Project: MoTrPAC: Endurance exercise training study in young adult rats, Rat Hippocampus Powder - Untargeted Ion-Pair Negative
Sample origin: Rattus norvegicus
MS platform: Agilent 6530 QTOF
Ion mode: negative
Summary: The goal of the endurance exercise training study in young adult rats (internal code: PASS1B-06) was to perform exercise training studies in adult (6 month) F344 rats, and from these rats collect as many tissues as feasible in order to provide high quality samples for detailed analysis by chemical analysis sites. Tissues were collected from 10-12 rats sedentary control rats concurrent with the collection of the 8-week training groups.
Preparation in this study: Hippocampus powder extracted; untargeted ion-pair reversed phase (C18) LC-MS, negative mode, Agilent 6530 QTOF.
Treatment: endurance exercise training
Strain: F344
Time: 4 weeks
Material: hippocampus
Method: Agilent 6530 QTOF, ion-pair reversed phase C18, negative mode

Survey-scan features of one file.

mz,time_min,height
67.033,8.60,1.6e3
749.038,8.60,1.6e3
1140.105,8.60,1.4e3
105.056,8.60,1.4e3
65.396,8.60,1.2e3
56.246,8.60,1.2e3
64.529,8.60,1.1e3
526.028,8.62,4.5e3
794.061,8.62,4.3e3
1182.121,8.62,2.7e3
1084.648,8.62,2.5e3
1118.083,8.62,2.0e3
792.089,8.62,1.9e3
1092.131,8.62,1.8e3
942.113,8.62,1.7e3
1097.105,8.62,1.6e3
817.050,8.62,1.2e3
607.089,8.62,1.2e3
509.995,8.62,1.2e3
513.037,8.63,5.0e3
709.118,8.63,5.0e3
1100.117,8.63,4.8e3
532.044,8.63,4.3e3
1163.104,8.63,4.2e3
1106.127,8.63,3.3e3
797.103,8.63,2.8e3
819.085,8.63,2.5e3
1185.094,8.63,2.4e3
529.004,8.63,2.0e3
614.047,8.63,1.9e3
586.046,8.63,1.9e3
1198.093,8.63,1.3e3
583.225,8.63,1.1e3
516.012,8.65,4.8e3
885.057,8.65,4.0e3
535.019,8.65,3.2e3
915.109,8.65,2.4e3
568.046,8.65,2.1e3
453.016,8.65,2.0e3
879.040,8.65,1.4e3
937.092,8.65,1.4e3
1122.095,8.65,1.3e3
815.029,8.65,1.2e3
816.046,8.67,2.5e3
835.058,8.67,2.4e3
1011.312,8.67,2.2e3
970.034,8.67,2.0e3
608.031,8.67,1.7e3
690.033,8.67,1.3e3
964.017,8.67,1.2e3
920.034,8.67,1.2e3
986.003,8.67,1.2e3
1128.109,8.67,1.2e3
822.060,8.68,1.8e3
975.130,8.68,1.2e3
600.988,8.70,1.6e3
683.080,8.70,1.3e3
381.010,8.70,1.2e3
705.060,8.70,1.2e3
537.992,8.72,1.4e3
617.022,8.72,1.1e3
306.077,8.75,2.2e3
59.015,8.78,1.7e3
528.137,8.78,1.5e3
628.069,8.78,1.2e3
463.012,8.82,1.4e3
390.136,8.83,1.1e3
984.999,8.87,1.3e3
130.944,8.93,1.7e3
675.109,8.95,2.4e3
328.047,8.97,2.8e3
413.022,8.97,1.4e3
1002.170,8.98,5.0e3
984.163,8.98,4.1e3
677.092,8.98,3.0e3
1024.151,8.98,2.2e3
1018.144,8.98,1.5e3
306.077,9.00,3.9e3
844.358,9.00,3.5e3
671.078,9.00,2.6e3
740.085,9.00,2.0e3
871.173,9.00,1.8e3
983.183,9.00,1.1e3
939.204,9.02,1.8e3
974.203,9.02,1.7e3
950.192,9.02,1.6e3
753.085,9.02,1.6e3
1101.744,9.02,1.5e3
1118.309,9.02,1.4e3
668.066,9.02,1.4e3
917.216,9.03,1.9e3
1090.751,9.03,1.9e3
947.181,9.03,1.1e3
948.172,9.05,1.6e3
802.312,9.05,1.4e3
631.060,9.05,1.3e3
261.073,9.06,4.9e3
652.171,9.06,4.1e3
667.065,9.06,3.3e3
607.085,9.06,1.3e3
